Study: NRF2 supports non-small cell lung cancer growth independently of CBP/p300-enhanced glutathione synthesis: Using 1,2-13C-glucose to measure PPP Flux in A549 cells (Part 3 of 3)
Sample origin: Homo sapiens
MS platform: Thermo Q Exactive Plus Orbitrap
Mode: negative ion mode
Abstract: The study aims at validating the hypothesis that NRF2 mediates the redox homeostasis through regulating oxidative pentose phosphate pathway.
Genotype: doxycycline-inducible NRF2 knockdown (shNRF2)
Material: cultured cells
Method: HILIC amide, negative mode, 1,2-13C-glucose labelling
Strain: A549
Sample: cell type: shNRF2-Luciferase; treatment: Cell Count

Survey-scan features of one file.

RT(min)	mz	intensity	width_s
3.73	61.019	3.5e5	6
3.73	255.072	3.5e5	2
3.73	142.050	3.4e5	3
3.74	88.003	2.8e6	2
3.74	75.008	2.7e6	2
3.74	371.150	1.1e6	3
3.74	269.088	9.3e5	5
3.74	217.039	5.2e5	6
3.74	373.156	4.1e5	3
3.75	114.935	2.2e6	4
3.75	369.152	6.5e5	2
3.75	330.114	3.7e6	4
3.75	328.116	2.1e6	2
3.75	121.041	2.0e6	3
3.75	104.034	8.6e5	2
3.75	371.159	3.4e5	1
3.75	150.058	3.3e5	2
3.76	116.034	3.1e6	2
3.76	328.107	2.0e6	4
3.76	74.024	1.9e6	2
3.76	98.024	1.7e6	3
3.76	230.007	1.4e6	3
3.76	331.055	1.3e6	2
3.76	214.033	1.2e6	3
3.76	326.110	1.1e6	2
3.76	315.081	5.7e5	2
3.76	333.062	5.0e5	2
3.76	84.044	4.5e5	2
3.76	116.933	1.0e6	4
3.76	244.023	1.0e6	3
3.76	228.049	9.0e5	3
3.76	150.039	6.7e5	5
3.76	320.092	3.9e5	5
3.78	168.989	3.6e6	6
3.78	181.071	1.8e6	3
3.78	246.021	1.1e6	5
3.78	116.071	2.5e6	2
3.78	232.005	1.7e6	6
3.79	216.031	1.4e6	4
3.79	143.070	3.7e5	16
3.80	230.047	7.1e5	6
3.81	206.049	3.5e5	2
3.81	168.989	3.4e6	7
3.81	123.901	4.4e5	8
3.81	157.011	4.0e5	4
3.81	172.957	3.4e5	7
3.82	114.935	1.8e6	4
3.82	184.097	5.3e5	4
3.82	61.987	5.2e5	6
3.82	171.027	3.3e5	4
3.82	119.016	8.0e5	7
3.83	196.022	1.8e6	2
3.83	211.996	1.6e6	2
3.83	210.038	1.6e6	2
3.83	144.972	1.5e6	3
3.83	279.060	3.4e5	2
3.83	226.012	1.6e6	2
3.83	295.034	6.6e5	2
3.83	171.102	3.4e5	13
3.84	283.264	7.7e5	30
3.84	322.955	4.9e5	5
3.84	224.978	4.9e5	8
3.84	158.988	3.3e6	6
3.84	352.945	6.9e5	2
3.84	338.929	6.8e5	6
3.84	254.968	5.8e5	3
3.84	336.971	5.4e5	5
3.84	238.994	4.8e5	6
3.84	240.952	3.8e5	9
3.84	156.997	3.4e5	5
3.85	267.082	1.0e6	1
3.85	265.075	4.9e5	2
3.85	285.092	4.0e5	1
3.85	229.084	2.6e6	1
3.85	332.130	2.3e6	1
3.85	165.067	9.0e5	1
3.85	310.114	8.3e5	2
3.85	227.077	7.7e5	2
3.85	243.099	5.1e5	2
3.85	291.006	4.6e5	1
3.85	163.060	4.0e5	2
3.85	198.074	3.7e5	1
3.86	300.158	4.7e6	1
3.86	61.017	3.3e6	5
3.86	146.081	3.2e6	1
3.86	273.110	2.5e6	1
3.86	312.121	2.5e6	2
3.86	298.151	1.9e6	1
3.86	126.010	1.9e6	1
3.86	275.117	1.3e6	1
3.86	330.123	1.0e6	1
3.86	271.104	8.9e5	1
3.86	330.168	7.3e5	1
3.86	212.979	1.4e6	13
3.86	132.029	1.0e6	1
3.86	219.055	1.0e6	3
3.86	203.067	7.7e5	2
3.86	306.087	4.9e6	2
3.86	195.033	3.3e6	3
3.86	196.036	1.6e6	3
3.86	106.980	8.5e5	1
3.86	171.065	6.8e5	2
3.86	129.055	6.0e5	17
3.86	205.074	4.9e5	1
3.86	239.077	4.1e5	8
3.87	198.043	5.1e5	3
3.87	624.066	6.9e5	1
3.87	347.044	6.8e5	1
3.87	662.023	6.6e5	2
3.87	576.960	6.2e5	2
3.87	433.975	5.4e5	3
3.87	501.048	5.3e5	1
3.87	558.989	4.8e5	2
3.87	374.037	3.9e5	1
3.88	125.003	4.5e6	2
3.88	499.052	4.1e6	1
3.88	537.008	3.7e6	2
3.88	574.963	2.1e6	2
3.88	81.952	1.2e6	3
3.88	106.980	9.6e5	1
3.88	411.993	5.9e5	1
3.88	125.956	4.3e5	2
3.88	197.039	4.1e5	4
3.88	699.978	4.0e5	2
3.88	451.946	6.8e5	2
3.88	94.980	5.1e5	3
3.88	126.048	4.2e5	3
3.88	290.972	3.5e5	3
3.88	121.028	3.5e5	15
3.89	311.115	4.1e6	1
3.89	449.949	3.0e6	3
3.89	384.955	1.2e6	2
3.89	612.919	9.4e5	2
3.89	304.071	9.0e5	1
3.89	368.981	4.9e5	2
3.89	123.008	4.7e5	3
3.89	226.083	4.3e5	3
3.89	197.939	4.0e5	3
3.89	370.939	3.9e5	3
3.89	117.067	3.4e5	3
3.89	367.174	2.6e6	1
3.89	343.037	2.5e6	1
3.89	206.010	2.3e6	4
3.89	364.153	2.0e6	1
3.89	271.095	1.3e6	1
3.89	191.994	1.1e6	4
3.89	217.039	7.9e5	2
3.89	72.017	4.4e5	2
3.89	225.061	4.0e5	3
3.90	279.042	4.5e6	1
3.90	300.157	4.4e6	1
3.90	119.034	3.2e6	3
3.90	227.068	2.4e6	1
3.90	71.013	2.1e6	2
3.90	101.023	2.0e6	3
3.90	179.055	2.0e6	2
3.90	103.030	1.9e6	2
3.90	185.093	1.9e6	2
3.90	232.105	1.8e6	2
3.90	298.151	1.8e6	1
3.90	296.135	1.3e6	1
3.90	319.961	1.1e6	2
3.90	302.173	1.1e6	1
3.90	482.932	9.2e5	2
3.90	263.068	7.2e5	1
3.90	547.926	6.8e5	3
3.90	468.917	6.7e5	2
3.90	168.089	6.0e5	2
3.90	104.042	5.8e5	2
3.90	269.249	5.3e5	3
3.90	114.027	4.0e5	2
3.90	209.966	3.7e5	3
3.90	157.993	4.7e6	1
3.90	163.051	3.6e6	2
3.90	144.972	2.9e6	1
3.90	117.048	2.1e6	2
3.90	73.019	2.1e6	2
3.90	145.041	1.8e6	2
3.90	198.074	1.4e6	1
3.90	61.025	1.3e6	2
3.90	93.048	1.2e6	2
3.90	167.082	1.2e6	2
3.90	73.025	1.1e6	3
3.90	121.041	1.0e6	2
3.90	241.084	1.0e6	2
3.90	91.036	9.7e5	2
3.90	133.041	9.6e5	1
3.90	119.016	8.5e5	3
3.90	246.121	7.7e5	2
3.90	113.023	7.4e5	3
3.90	72.019	6.5e5	1
3.90	95.980	6.5e5	2
3.90	105.048	6.4e5	2
3.90	118.054	5.5e5	1
3.90	86.032	5.4e5	2
3.90	74.031	4.5e5	1
3.90	97.019	4.4e5	1
3.90	161.045	4.0e5	3
3.90	123.059	3.9e5	2
3.91	417.939	1.5e6	2
3.91	218.022	1.4e6	3
3.91	403.923	9.9e5	2
3.91	501.900	6.5e5	1
3.91	419.936	4.1e5	1
3.91	241.217	3.5e5	13
3.91	278.044	3.6e6	3
3.91	200.032	2.6e6	2
3.91	264.028	1.5e6	3
3.91	156.982	8.0e5	2
3.91	515.915	6.7e5	2
3.91	166.076	4.4e5	2
3.91	142.967	4.0e5	5
3.92	156.925	7.4e5	3
3.92	376.021	5.6e5	3
3.92	410.003	5.2e5	3
3.92	316.000	4.2e5	3
3.92	61.017	3.2e6	1
3.93	279.047	3.3e5	2
3.93	156.982	1.6e6	4
3.93	130.957	1.2e6	8
3.93	196.058	6.5e5	3
3.94	393.972	9.9e5	3
3.94	491.949	9.6e5	3
3.94	507.962	5.4e5	3
3.94	589.926	5.2e5	3
3.94	506.852	4.1e5	6
3.94	198.017	4.2e6	3
3.94	407.987	2.3e6	3
3.94	505.964	1.7e6	3
3.94	310.010	1.1e6	3
3.94	603.942	6.7e5	3
3.94	408.875	6.4e5	6
3.94	295.994	3.8e5	3
3.95	134.942	4.0e5	7
3.95	701.919	3.6e5	3
3.95	379.956	3.5e5	3
3.95	143.978	3.3e6	8
3.95	450.907	3.2e5	3
3.96	187.001	5.0e5	9
3.96	118.930	4.1e5	8
3.96	61.019	3.7e5	4
3.96	60.990	4.8e5	3
3.96	241.955	4.4e5	7
3.97	324.914	4.4e6	7
3.97	422.891	3.5e6	7
3.97	634.859	1.3e6	6
3.97	226.936	1.2e6	7
3.97	242.950	1.2e6	7
3.97	132.945	1.0e6	9
3.97	647.880	7.4e5	6
3.97	522.866	7.3e5	6
3.97	552.896	6.4e5	5
3.97	636.857	3.7e5	4
3.97	340.927	4.3e6	7
3.97	520.868	1.7e6	7
3.98	60.019	4.1e5	1
3.98	129.962	3.3e5	9
3.98	74.031	3.3e5	3
3.98	646.877	4.5e6	6
3.98	536.882	2.3e6	6
3.98	648.875	1.9e6	6
3.98	339.933	1.7e6	7
3.98	424.889	1.2e6	6
3.98	744.854	1.1e6	6
3.98	355.946	9.7e5	6
3.98	535.887	7.9e5	6
3.98	185.093	6.5e5	3
3.98	73.025	5.6e5	3
3.98	620.843	5.3e5	6
3.98	650.874	3.8e5	6
3.99	632.861	2.7e6	6
3.99	730.838	1.1e6	5
3.99	454.918	1.1e6	5
3.99	618.845	9.4e5	6
3.99	326.912	8.6e5	8
3.99	61.025	8.2e5	2
3.99	310.898	6.9e5	7
3.99	440.903	5.3e5	6
3.99	105.048	4.7e5	2
3.99	166.076	4.2e5	3
3.99	344.098	4.0e5	3
3.99	342.925	3.6e5	7
3.99	60.019	4.1e5	2
3.99	423.894	3.4e5	6
4.00	732.836	4.6e5	6
4.00	159.991	1.2e6	8
4.00	356.941	7.0e5	6
4.00	143.029	6.6e5	4
4.00	649.878	3.5e5	5
4.00	61.017	4.1e6	4
4.00	139.975	1.1e6	7
4.00	551.901	5.2e5	6
4.00	716.822	3.8e5	7
4.01	746.852	6.7e5	4
4.01	422.930	3.8e5	5
4.01	337.974	3.6e5	4
4.01	532.925	1.4e6	7
4.02	518.909	6.5e5	8
4.02	142.969	6.2e5	9
4.02	616.887	5.2e5	5
4.02	157.003	3.5e5	2
4.02	436.946	5.4e5	9
4.03	156.927	2.0e6	2
4.03	630.903	6.3e5	6
4.04	434.948	2.6e6	9
4.04	406.917	3.6e5	11
4.05	338.969	5.4e5	5
4.05	336.971	3.4e6	9
4.05	238.994	2.2e6	7
4.05	322.955	1.8e6	7
4.05	420.933	1.4e6	7
4.06	114.935	9.4e5	2
4.06	89.023	5.2e6	3
4.06	91.030	3.1e6	4
4.06	224.978	9.9e5	6
4.06	156.928	6.3e5	1
4.06	156.925	5.1e5	3
4.06	227.201	3.5e5	14
4.06	308.940	3.4e5	7
4.07	418.974	4.4e5	3
4.07	278.011	3.3e5	3
4.08	65.013	1.7e6	14
4.08	180.033	9.1e5	4
4.08	139.050	4.3e5	3
4.08	404.959	4.0e5	2
4.08	141.070	3.3e5	4
4.08	130.086	4.4e6	16
4.08	61.017	4.4e6	7
4.08	181.028	1.7e6	2
4.08	233.007	7.1e5	3
4.08	182.056	5.9e5	2
4.08	196.058	4.0e5	3
4.09	114.935	1.4e6	2
4.09	267.091	3.4e5	8
4.09	138.039	7.2e5	1
4.09	263.097	3.4e5	4
4.10	102.055	6.8e5	1
4.10	218.991	4.8e5	3
4.10	73.028	4.5e5	16
4.10	140.961	3.4e5	3
4.10	159.040	3.3e5	2
4.10	183.078	3.0e6	5
4.10	112.984	2.3e6	3
4.10	181.071	1.2e6	5
4.10	125.017	6.0e5	2
4.10	152.055	3.6e5	2
4.11	195.033	1.1e6	5
4.11	116.933	7.9e5	5
4.11	196.036	5.7e5	5
4.11	239.077	3.4e5	18
4.12	136.032	5.2e6	4
4.12	168.989	3.8e6	3
4.12	203.017	2.3e6	4
4.12	119.016	1.5e6	5
4.12	138.039	1.2e6	2
4.12	105.018	7.4e5	4
4.12	117.018	4.2e5	4
4.12	87.008	3.3e5	6
4.12	75.008	1.1e6	4
4.12	116.024	4.1e5	5
4.12	157.086	3.6e5	13
4.12	83.024	3.5e5	5
4.13	91.030	4.0e6	5
4.13	142.019	2.2e6	6
4.13	293.049	1.1e6	3
4.13	61.987	7.9e5	3
4.13	260.075	4.5e5	3
4.13	196.994	3.6e5	3
4.13	102.055	4.9e6	3
4.13	114.935	1.8e6	4
4.13	155.001	1.5e6	11
4.13	255.233	1.2e6	14
4.13	220.007	6.9e5	2
4.13	172.957	6.2e5	5
4.13	141.010	4.0e5	6
4.13	305.023	3.5e5	4
4.13	94.979	3.5e5	7
4.13	213.186	3.4e5	6
4.13	212.979	1.4e6	5
4.13	123.901	1.1e6	2
4.13	119.034	7.2e5	7
4.13	179.037	5.7e5	6
4.14	223.020	1.3e6	6
4.14	309.023	7.2e5	4
4.14	151.051	4.6e5	4
4.14	291.008	3.9e5	3
4.14	141.070	3.8e5	3
4.14	61.017	4.2e6	1
4.14	149.045	2.4e6	4
4.14	112.984	2.1e6	2
4.14	217.033	2.0e6	4
4.14	150.048	1.3e6	4
4.14	152.055	6.0e5	2
4.14	170.042	5.4e5	3
4.15	184.058	8.3e5	3
4.15	221.030	5.7e5	5
4.15	132.066	4.3e5	2
4.15	120.011	4.2e5	4
4.15	209.004	4.1e5	6
4.15	144.972	1.7e6	1
